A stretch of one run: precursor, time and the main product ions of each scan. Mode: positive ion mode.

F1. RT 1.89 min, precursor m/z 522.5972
strong (>30%): 522.5963
medium (5-30%): 124.9964 270.3167
weak (<5%): 85.1006 104.1040 117.0891 124.0868 133.0933 142.1686 175.1377 176.0729 184.0724 235.0542 244.9392 271.3342 387.6889 420.8403 463.3742 498.4571 503.3912 518.7920 519.2540

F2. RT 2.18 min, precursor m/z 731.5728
strong (>30%): 184.0741 339.2882
medium (5-30%): 55.0683 97.0661 113.1316 146.9837 153.1823 184.1088 249.2606 307.2934 337.2740 337.9776 338.2749 340.2957 390.2696 391.2862 392.2864 589.5435 591.5721 592.5730 669.5015 728.5657

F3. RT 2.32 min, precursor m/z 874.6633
strong (>30%): 184.0749 804.5575 808.5774
medium (5-30%): 86.0985 146.9769 185.0714 190.9973 315.8331 432.3150 450.2707 498.9004 544.5357 599.5388 601.6775 687.5776 694.3759 745.4643 746.4734 747.4966 805.5497 813.5703 872.6439

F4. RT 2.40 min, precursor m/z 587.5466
strong (>30%): 587.5417
medium (5-30%): 87.9742 133.0863 177.1136 188.0310 210.1503 237.1158 240.9853 242.8497 258.8257 279.1866 308.8108 339.2909 349.2346 359.9891 371.1632 440.2251 523.2703 529.3632 579.1219 585.3047 585.5308

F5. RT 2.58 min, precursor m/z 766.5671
strong (>30%): 184.0727
medium (5-30%): 62.0740 97.0633 98.1002 122.1084 139.9492 146.9832 152.8183 167.9803 185.0731 185.9895 186.0772 387.2849 563.5364 577.6590 623.5074 624.5045 627.5266 628.5427 709.5107 710.5100 766.5643

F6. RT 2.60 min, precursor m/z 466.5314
strong (>30%): 466.5330
medium (5-30%): 113.0587 122.9841 124.9384 151.0857 176.0620 187.0915 190.1602 199.1512 215.2561 244.2889 254.2813 255.2845 270.1202 272.1103 289.1654 293.1339 306.1368 312.9357 379.3069 385.2614 404.4856

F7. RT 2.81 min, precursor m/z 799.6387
strong (>30%): 184.0739
medium (5-30%): 146.9833 185.0751 186.0747 216.9186 223.2352 504.3596 546.4550 613.3494 669.4382 727.5665 728.5212 729.5217 730.5165 744.4955 745.5045 756.5033 759.5354 795.5840 796.5076 797.6275 799.6465

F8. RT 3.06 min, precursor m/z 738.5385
strong (>30%): 184.0721 186.0753
medium (5-30%): 91.0529 121.1045 147.1150 161.1365 165.0332 185.0747 210.1159 219.9417 225.1073 341.0658 361.2738 378.2723 393.0896 400.2318 424.7849 452.3365 523.4770 599.5023 648.6957 683.4929

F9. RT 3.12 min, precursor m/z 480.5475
strong (>30%): 480.5521
medium (5-30%): 81.0692 86.1066 156.1339 175.0297 184.8822 184.9146 189.0217 216.9241 226.1401 228.2675 242.2736 242.8470 243.2772 319.1876 337.1056 354.1253 375.2029 393.2861 405.1578 414.3322 419.2102

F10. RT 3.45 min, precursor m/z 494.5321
strong (>30%): 494.5287
medium (5-30%): 118.8989 132.9836 162.9055 172.1780 216.9215 242.2523 243.2503 256.2553 257.1312 273.1750 296.8157 311.0165 341.1620 348.1963 357.1445 363.1730 367.2211 440.2891 445.3297 457.6591 472.3102

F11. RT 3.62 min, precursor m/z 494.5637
strong (>30%): 494.5654
medium (5-30%): 242.2449
weak (<5%): 105.0086 140.9531 179.0690 185.9165 200.1996 213.9892 230.9821 240.2579 242.2883 243.2859 253.0431 256.2606 258.2603 270.2798 270.3103 298.3202 411.8927 452.4790 480.8019 492.2856

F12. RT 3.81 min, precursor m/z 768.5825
strong (>30%): 164.0086 184.0726
medium (5-30%): 107.9730 120.9648 137.0814 147.0044 155.9656 167.9834 208.2218 226.9548 266.8447 351.1180 415.8890 476.9051 482.3208 489.5688 504.3519 540.9071 628.5283 641.5158 646.5522 709.5155

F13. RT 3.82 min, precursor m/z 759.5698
strong (>30%): 184.0737
medium (5-30%): 89.0611 109.0996 125.0012 146.9822 164.0086 185.0733 206.8929 233.0233 330.8465 337.1069 340.8794 380.8394 443.1509 459.0252 550.4896 572.4584 626.5463 696.4569 697.4786 740.7429 755.5399

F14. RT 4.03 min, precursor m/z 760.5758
strong (>30%): 184.0734
medium (5-30%): 86.0992 100.9878 182.9870 185.0762 190.9288 200.9453 216.9218 226.9465 230.9788 267.7311 296.9861 332.8335 333.9805 338.8736 366.9891 373.2458 412.9255 476.0010 489.8664 514.7969 758.5889

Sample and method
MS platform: maXis
Run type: blank
Method: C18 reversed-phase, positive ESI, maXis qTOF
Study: Cross Sectional CF Sputum Samples
